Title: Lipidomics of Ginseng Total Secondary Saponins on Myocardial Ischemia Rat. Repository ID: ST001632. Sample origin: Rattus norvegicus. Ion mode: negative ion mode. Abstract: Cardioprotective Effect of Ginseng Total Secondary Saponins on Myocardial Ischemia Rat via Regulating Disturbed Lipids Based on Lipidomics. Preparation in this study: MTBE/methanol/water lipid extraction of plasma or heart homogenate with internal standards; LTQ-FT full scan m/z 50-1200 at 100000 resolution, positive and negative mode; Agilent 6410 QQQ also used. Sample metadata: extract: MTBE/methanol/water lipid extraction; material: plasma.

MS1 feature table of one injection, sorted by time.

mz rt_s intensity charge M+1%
748.374 620 5.8e3 1 62
524.277 621 5.3e3 - -
1062.681 622 5.1e3 - -
648.426 622 3.4e3 - -
1012.666 623 6.4e3 - -
766.365 623 1.0e3 - -
600.391 624 4.7e3 - -
836.569 624 1.1e3 - -
939.645 625 4.2e3 1 66
610.419 625 3.5e3 - -
677.498 625 3.4e3 - -
838.594 625 3.2e3 - -
966.663 625 2.4e3 - -
740.476 626 2.0e3 - -
608.430 627 3.8e3 - -
610.410 628 3.8e3 - -
524.277 631 5.3e3 1 31
479.321 631 4.0e3 - -
799.430 632 6.4e3 - -
536.342 632 6.1e3 - -
540.331 633 1.6e3 - -
569.366 634 2.6e3 - -
699.391 636 3.4e3 - -
757.401 637 3.8e3 - -
634.447 637 3.5e3 - -
734.378 639 3.7e3 1 55
663.473 639 2.5e3 - -
568.363 645 6.1e3 - -
577.376 650 4.1e3 - -
713.456 654 9.0e2 - -
744.424 658 4.3e3 - -
904.578 658 1.4e3 - -
600.391 659 4.0e3 - -
923.509 659 2.1e3 - -
621.438 660 4.0e3 - -
939.644 660 3.2e3 - -
677.498 660 2.0e3 - -
772.455 661 5.2e3 - -
610.420 661 1.6e3 - -
726.449 662 5.8e3 - -
610.446 664 3.0e3 - -
419.296 668 5.4e3 - -
852.458 678 5.7e3 1 40
637.349 679 4.5e3 - -
664.369 679 4.4e3 - -
601.373 679 4.1e3 - -
717.519 679 2.6e3 - -
790.457 684 4.8e3 - -
568.363 687 3.0e3 - -
763.562 692 4.3e3 - -
828.518 695 4.6e3 - -
762.510 696 1.7e3 - -
857.520 697 2.6e3 - -
814.502 699 3.3e3 - -
768.497 702 5.1e3 - -
740.476 702 5.1e3 - -
831.489 702 2.4e3 - -
791.490 702 1.9e3 - -
845.509 703 5.4e3 - -
743.503 703 2.6e3 - -
725.510 703 2.1e3 - -
883.537 703 1.9e3 - -
872.547 704 4.0e3 - -
788.526 704 3.4e3 - -
769.503 705 6.1e3 - -
967.667 705 5.9e3 1 31
723.419 705 5.6e3 - -
505.352 705 5.2e3 - -
608.413 705 3.2e3 - -
503.372 705 2.7e3 - -
829.406 705 7.5e2 - -
743.397 706 6.7e3 1 26
479.357 706 6.3e3 - -
413.279 706 5.4e3 2 43
822.531 706 5.2e3 - -
555.443 706 2.5e3 - -
717.479 707 4.4e3 - -
713.456 707 2.8e3 1 44
829.511 707 2.6e3 - -
643.400 707 2.5e3 - -
628.413 708 3.5e3 - -
677.498 708 3.2e3 - -
830.530 708 3.2e3 - -
426.789 708 3.0e3 - -
851.565 708 1.5e3 - -
744.422 708 1.5e3 - -
826.658 708 8.4e2 - -
950.676 709 3.0e3 - -
888.534 710 4.2e3 - -
713.441 710 1.8e3 - -
966.551 712 4.2e3 - -
791.492 712 3.0e3 - -
736.482 712 2.9e3 - -
842.556 712 2.5e3 - -
882.499 712 1.5e3 - -
838.517 712 1.2e3 - -
949.510 713 3.9e3 - -
852.578 713 2.6e3 - -
805.410 713 2.5e3 - -
740.476 714 2.3e3 - -
818.557 715 6.0e3 - -
907.535 716 3.6e3 - -
568.363 716 1.9e3 - -
765.578 717 6.2e3 - -
932.520 717 3.9e3 - -
723.521 717 3.0e3 - -
856.589 717 1.2e3 - -
915.478 718 5.1e3 - -
993.496 718 3.3e3 - -
943.502 718 2.2e3 - -
764.525 719 4.0e3 1 43
892.532 719 2.8e3 - -
834.501 720 3.0e3 - -
891.477 720 1.9e3 - -
857.739 720 1.3e3 - -
857.200 720 9.3e2 - -
847.598 721 6.2e3 1 43
759.567 721 4.5e3 - -
908.520 721 4.1e3 1 39
868.533 722 6.7e3 1 43
951.524 722 5.3e3 1 32
441.767 722 3.8e3 - -
740.526 722 2.5e3 - -
790.517 722 2.4e3 - -
858.570 722 2.3e3 - -
786.509 724 6.2e3 - -
729.179 724 4.5e3 - -
909.550 725 2.4e3 - -
826.801 725 1.3e3 - -
429.767 726 2.3e3 - -
986.538 727 4.0e3 - -
851.709 728 3.2e3 - -
850.296 728 3.1e3 2 109
850.782 728 3.1e3 2 58
889.572 728 2.8e3 - -
850.860 728 2.5e3 2 97
850.268 728 2.4e3 2 152
740.538 728 2.2e3 - -
850.904 728 2.2e3 2 117
850.213 728 2.2e3 1 76
850.939 728 2.1e3 3 85
851.114 728 2.1e3 3 198
850.145 728 1.8e3 1 82
851.133 728 1.8e3 3 234
850.012 728 1.8e3 3 156
850.078 728 1.6e3 3 222
848.517 728 1.4e3 - -
849.916 728 1.3e3 3 176
849.960 728 1.1e3 3 163
851.673 729 3.9e3 - -
850.308 729 3.7e3 3 191
851.692 729 3.5e3 - -
850.827 729 3.3e3 - -
850.843 729 3.1e3 2 79
850.791 729 3.1e3 2 57
850.809 729 2.9e3 2 84
850.913 729 2.7e3 2 133
850.186 729 2.5e3 - -
850.932 729 2.5e3 2 117
850.834 729 2.5e3 2 91
850.895 729 2.3e3 2 130
850.232 729 2.1e3 - -
850.226 729 2.0e3 - -
747.308 729 2.0e3 2 106
894.589 729 2.0e3 - -
850.952 729 2.0e3 3 90
851.172 729 1.8e3 2 167
747.277 729 1.6e3 - -
747.234 729 1.5e3 - -
747.210 729 1.5e3 - -
747.194 729 1.5e3 - -
850.133 729 1.4e3 - -
850.063 729 1.4e3 - -
851.246 729 1.4e3 2 120
747.959 729 1.2e3 - -
748.598 730 4.6e3 - -
747.805 730 2.9e3 - -
738.509 730 2.7e3 - -
747.785 730 2.6e3 - -
677.498 730 2.4e3 - -
747.253 730 2.3e3 2 95
747.903 730 2.2e3 2 68
850.851 730 2.0e3 2 118
747.875 730 2.0e3 - -
747.294 730 1.9e3 2 106
747.887 730 1.9e3 2 78
747.844 730 1.9e3 - -
747.327 730 1.9e3 2 127
747.853 730 1.7e3 - -
747.180 730 1.7e3 - -
748.917 730 1.6e3 - -
850.114 730 1.6e3 - -
850.974 730 1.4e3 3 169
748.752 730 1.3e3 - -
849.989 730 1.1e3 - -
849.614 731 3.5e3 - -
786.578 731 3.0e3 - -
747.779 731 2.6e3 - -
747.792 731 2.2e3 - -
850.878 731 2.1e3 2 88
